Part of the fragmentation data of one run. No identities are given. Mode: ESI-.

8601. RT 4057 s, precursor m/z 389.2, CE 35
173.1 71
233.3 170
243.5 71
245.0 97
261.2 124
267.5 76
275.3 123
309.6 65
327.3 112
328.8 113
339.4 112
340.8 175
343.1 999
345.1 337
346.1 213
347.1 71
353.2 242
354.1 141
359.2 110
365.0 80
371.2 560
372.3 113

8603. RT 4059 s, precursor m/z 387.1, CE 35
325.3 49
341.1 999
343.3 44
351.3 67
369.2 207

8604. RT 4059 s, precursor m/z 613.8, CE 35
171.0 240
343.2 330
403.0 256
474.8 222
477.4 478
518.1 256
523.6 154
525.1 999
540.9 213
542.9 556
552.0 454
567.6 530
569.8 255
573.1 162
574.8 345
576.7 619
577.7 530
578.4 162
583.6 496
592.1 392
594.4 410
595.4 742

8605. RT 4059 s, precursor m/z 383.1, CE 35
216.9 40
323.1 457
337.2 58
339.2 47
341.2 999
347.2 72
364.6 68
365.5 130
366.5 60

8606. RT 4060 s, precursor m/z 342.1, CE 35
102.1 64
112.9 109
119.1 70
144.0 116
160.6 62
161.3 71
178.9 627
180.0 456
204.9 116
213.9 102
231.1 87
262.3 113
280.4 111
295.9 365
297.3 109
298.6 105
304.3 78
306.1 198
311.3 67
323.3 999
324.3 441
325.3 343

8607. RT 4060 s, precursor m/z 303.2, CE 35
285.2 999
287.3 55

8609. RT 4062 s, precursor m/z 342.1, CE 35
112.9 160
120.0 63
143.0 80
161.1 62
179.0 585
179.9 342
181.2 44
185.2 72
200.1 40
230.1 62
255.9 57
282.1 47
297.3 246
298.1 150
299.1 71
305.6 102
323.2 999
324.3 830
325.1 268
326.5 77

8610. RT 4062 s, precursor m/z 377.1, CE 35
161.0 41
202.9 52
213.1 45
214.9 88
217.4 41
287.3 43
307.3 69
331.2 53
341.2 999
342.1 58
348.0 49
358.4 120
359.2 320
361.2 82

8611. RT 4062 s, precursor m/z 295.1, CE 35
101.1 255
112.9 431
115.2 183
127.1 239
131.0 212
133.1 196
138.8 143
142.8 144
157.1 186
160.9 556
189.2 222
205.1 228
217.1 127
223.4 138
233.3 137
235.1 270
251.3 465
258.0 167
261.3 117
266.9 162
277.2 999
279.2 171

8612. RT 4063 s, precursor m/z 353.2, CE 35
259.2 91
307.2 151
309.3 57
317.2 56
335.3 999
336.1 45
337.3 132

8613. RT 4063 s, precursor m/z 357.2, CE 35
271.1 48
297.2 43
299.5 43
311.1 84
313.4 86
321.6 45
323.3 71
339.2 999
341.2 290

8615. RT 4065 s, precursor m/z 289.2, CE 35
271.2 999

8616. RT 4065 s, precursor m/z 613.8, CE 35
251.3 164
254.9 131
351.2 100
413.5 69
453.8 193
474.6 138
497.7 107
500.1 252
502.2 645
524.4 131
525.1 146
530.2 139
545.0 208
554.0 126
555.6 92
568.1 77
577.6 540
578.2 257
595.1 184
596.0 999
596.7 620
604.5 579

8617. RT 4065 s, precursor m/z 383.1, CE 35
292.9 62
323.1 369
337.1 62
339.3 59
341.3 999
345.1 45
364.1 84
365.3 322
366.3 44
374.7 48

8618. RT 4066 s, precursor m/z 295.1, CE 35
94.9 118
100.9 131
109.0 103
113.1 224
115.0 195
142.8 285
149.4 122
160.9 815
187.1 210
207.3 157
215.4 157
217.1 107
233.3 165
235.2 285
237.1 300
250.9 581
252.9 105
259.2 196
263.0 112
265.1 525
276.1 181
277.1 999

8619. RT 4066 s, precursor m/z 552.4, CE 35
220.9 44
221.9 325
281.9 199
321.1 56
379.8 291
382.5 101
406.0 64
428.4 56
449.1 73
451.7 76
456.3 545
462.1 190
463.8 160
484.3 54
489.2 71
491.3 106
496.2 66
506.5 259
514.3 686
516.1 999
537.2 332
552.5 87

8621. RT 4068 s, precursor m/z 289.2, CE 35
271.2 999

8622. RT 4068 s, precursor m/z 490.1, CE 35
446.1 65
452.3 93
454.3 999

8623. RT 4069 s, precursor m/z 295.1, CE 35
100.9 299
112.9 666
127.1 218
130.9 299
143.0 288
156.9 219
160.9 584
183.1 163
208.1 139
223.3 125
233.2 171
235.0 203
239.3 217
247.2 161
250.5 330
251.1 274
252.1 126
253.1 239
259.2 338
275.2 140
277.2 999
279.1 482

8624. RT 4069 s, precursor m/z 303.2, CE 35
259.1 52
285.2 999

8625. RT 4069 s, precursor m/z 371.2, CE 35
233.3 113
299.2 91
311.2 40
313.0 53
325.2 127
327.4 85
330.1 42
335.4 159
352.6 72
353.4 999
355.3 153

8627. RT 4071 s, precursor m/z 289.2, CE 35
271.2 999

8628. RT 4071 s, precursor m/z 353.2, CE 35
259.3 108
307.3 91
335.4 999
337.2 81

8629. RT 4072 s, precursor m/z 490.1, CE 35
443.4 82
444.3 78
446.3 61
454.3 999
455.3 68
458.2 86
472.3 127
475.1 50

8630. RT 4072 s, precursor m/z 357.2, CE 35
187.2 50
257.2 40
311.0 69
313.2 87
323.3 75
339.3 999
341.4 343

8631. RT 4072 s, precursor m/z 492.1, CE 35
419.6 105
445.6 116
446.4 126
447.8 67
454.3 416
455.4 313
456.3 999
474.2 79

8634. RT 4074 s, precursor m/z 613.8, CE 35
313.1 201
373.3 226
426.1 148
441.8 819
462.7 295
471.4 167
479.8 213
485.6 345
496.2 384
516.8 366
517.8 550
522.9 465
524.9 986
536.5 267
552.7 352
567.1 999
569.2 177
571.6 148
576.2 295
577.6 399
595.2 285
596.3 549

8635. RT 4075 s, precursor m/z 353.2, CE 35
259.4 46
307.1 68
309.3 53
317.2 44
335.2 999
336.3 51
337.3 55

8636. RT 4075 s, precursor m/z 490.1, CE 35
443.7 71
454.2 999
471.5 74

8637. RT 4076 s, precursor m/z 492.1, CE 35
445.6 105
454.2 420
455.4 351
456.4 999
457.3 57

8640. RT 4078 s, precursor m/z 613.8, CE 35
257.1 171
331.2 255
432.6 710
433.2 294
435.1 552
436.4 158
437.4 539
520.2 528
524.8 168
537.5 461
546.5 347
549.9 158
554.6 779
566.8 200
570.1 212
576.6 169
577.8 587
583.8 400
595.8 357
596.4 318
597.0 999
610.8 442

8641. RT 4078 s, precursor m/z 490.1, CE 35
445.5 149
449.0 69
454.2 425
456.3 999

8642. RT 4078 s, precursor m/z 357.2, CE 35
231.2 45
313.3 72
315.0 44
321.5 65
323.4 68
339.4 999
341.2 127

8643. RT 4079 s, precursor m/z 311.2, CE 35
169.0 50
169.9 49
171.2 76
175.1 42
183.0 999
184.1 138
185.1 56
195.0 48
197.1 97
211.3 67
221.5 47
239.1 41
249.3 178
253.5 60
265.1 211
267.1 371
279.0 42
293.0 837
293.8 120
295.2 53
311.4 123

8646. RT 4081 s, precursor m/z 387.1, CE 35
307.3 64
325.2 53
341.1 999
351.3 90
368.7 65
369.4 174

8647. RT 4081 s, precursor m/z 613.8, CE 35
343.6 124
392.1 83
438.6 258
511.0 75
524.1 182
525.2 83
534.3 135
538.3 134
545.4 115
554.0 352
554.6 317
560.2 79
566.1 95
567.1 999
568.6 130
570.3 602
576.5 75
577.7 256
578.4 221
583.6 95
595.9 213
598.7 305

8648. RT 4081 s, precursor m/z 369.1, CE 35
269.1 42
301.2 61
323.2 999
325.3 43
331.2 91
333.2 96
335.5 63
350.5 71
351.3 439

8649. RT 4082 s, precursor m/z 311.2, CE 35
170.1 74
183.0 999
183.8 166
197.1 73
197.9 110
211.2 56
239.2 97
247.2 108
252.2 43
263.3 51
267.3 232
275.0 122
281.3 87
293.2 795
295.1 47
311.3 190

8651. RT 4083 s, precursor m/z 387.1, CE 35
325.2 41
341.3 999
351.3 71
369.3 244

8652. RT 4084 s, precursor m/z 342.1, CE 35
117.1 56
118.9 111
144.1 84
162.1 68
178.9 513
180.0 368
185.1 112
185.9 72
199.2 48
259.2 57
271.8 44
280.5 50
287.2 73
296.6 138
297.4 197
298.2 209
304.0 53
306.3 47
311.5 85
323.2 999
324.4 571
325.2 181

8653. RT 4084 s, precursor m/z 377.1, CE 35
160.9 44
215.1 147
315.0 49
330.8 85
333.1 136
341.2 999
347.2 49
349.2 46
358.3 196
359.2 260
361.1 86

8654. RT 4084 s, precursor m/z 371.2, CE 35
325.1 68
333.2 48
335.2 78
353.3 999

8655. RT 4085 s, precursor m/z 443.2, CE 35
162.6 228
242.9 270
251.3 509
257.3 345
313.0 228
317.3 253
329.1 180
337.0 219
337.6 221
339.3 252
369.5 373
371.1 307
388.1 196
397.2 673
399.4 999
400.1 413
401.1 371
402.0 196
406.2 739
407.2 903
408.1 825
425.2 730

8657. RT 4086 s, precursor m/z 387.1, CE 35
307.3 76
341.2 999
351.1 61
368.5 67
369.4 169

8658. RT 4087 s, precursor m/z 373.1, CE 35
293.2 999
327.1 51
354.4 40
355.3 131

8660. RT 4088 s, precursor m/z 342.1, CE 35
102.2 120
113.1 163
119.0 198
120.0 78
143.0 128
144.0 114
161.7 162
179.1 552
180.0 327
183.0 95
186.1 92
197.1 83
221.8 61
225.2 109
262.0 61
297.1 107
305.4 276
306.3 171
309.3 57
323.2 679
324.3 999
325.4 246

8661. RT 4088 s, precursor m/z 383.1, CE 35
293.1 44
323.1 348
336.9 90
339.6 45
341.2 999
365.2 215

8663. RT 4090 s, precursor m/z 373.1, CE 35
293.3 999
329.2 40
355.3 107

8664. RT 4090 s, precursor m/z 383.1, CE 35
315.2 89
323.2 362
337.2 72
339.2 70
341.2 999
365.2 147

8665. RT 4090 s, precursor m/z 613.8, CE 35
253.2 199
268.0 233
339.4 681
400.0 318
460.4 383
480.5 641
499.8 930
507.0 613
517.6 754
523.8 340
524.6 340
533.9 655
539.4 432
546.2 500
567.0 557
568.1 819
569.4 589
570.4 144
579.1 307
590.3 999
594.8 157
595.6 416

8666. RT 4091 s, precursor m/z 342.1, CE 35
112.7 52
142.8 100
161.9 79
179.0 202
180.1 344
197.0 96
255.3 48
258.0 65
275.1 41
283.1 99
297.5 401
298.6 141
305.2 51
306.1 88
310.5 60
323.2 999
324.3 366
325.4 153
326.2 47

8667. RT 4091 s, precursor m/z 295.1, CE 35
84.9 128
97.0 148
100.8 208
111.3 135
112.8 258
115.0 225
127.0 350
143.0 239
145.1 154
150.9 128
161.0 620
183.0 122
188.9 132
189.9 130
207.3 155
222.9 190
235.0 319
251.1 509
267.0 125
276.3 504
277.2 999
279.2 160

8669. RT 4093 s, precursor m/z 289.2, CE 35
271.2 999

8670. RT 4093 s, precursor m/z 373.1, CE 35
293.2 999
355.3 133

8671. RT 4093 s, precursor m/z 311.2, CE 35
169.9 65
183.0 837
183.9 99
185.0 51
197.1 74
239.5 68
243.3 60
247.1 81
249.3 50
265.2 166
267.2 137
269.4 54
283.5 58
293.1 999
294.2 44
295.3 55
311.3 91

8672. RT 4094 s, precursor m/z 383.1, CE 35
283.2 42
323.2 307
337.1 228
339.3 49
341.2 999
347.2 52
365.3 151

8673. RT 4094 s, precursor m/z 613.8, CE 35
275.4 166
285.1 171
341.1 242
347.2 300
411.5 218
484.0 177
517.8 446
522.9 220
524.3 249
533.0 176
549.1 467
555.8 166
560.4 196
566.8 477
568.1 999
570.5 258
577.1 321
578.6 270
582.1 649
589.7 165
592.7 518
604.5 226

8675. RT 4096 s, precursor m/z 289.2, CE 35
271.2 999

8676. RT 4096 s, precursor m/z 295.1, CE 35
113.0 406
114.8 232
127.0 187
130.9 278
139.1 207
143.0 333
160.9 833
169.1 171
189.0 175
197.2 294
231.0 324
232.1 149
233.3 221
237.2 132
249.6 130
251.2 785
260.0 209
267.2 162
276.1 728
277.2 999
279.1 153
293.4 139

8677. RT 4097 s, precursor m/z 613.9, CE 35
208.9 286
267.4 319
398.5 253
425.1 828
426.3 899
467.2 223
512.3 269
514.0 759
515.5 465
518.0 526
525.2 585
529.0 999
548.3 603
555.5 271
567.3 234
568.0 584
569.5 913
570.1 340
578.0 361
595.4 841
596.4 455
610.9 673

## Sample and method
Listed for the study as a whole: food metagenome, blank sample
Mass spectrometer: LTQ-FT (Thermo Fisher Scientific)
This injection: organism: food metagenome; food: Lactic acid bacteria beverages
Project: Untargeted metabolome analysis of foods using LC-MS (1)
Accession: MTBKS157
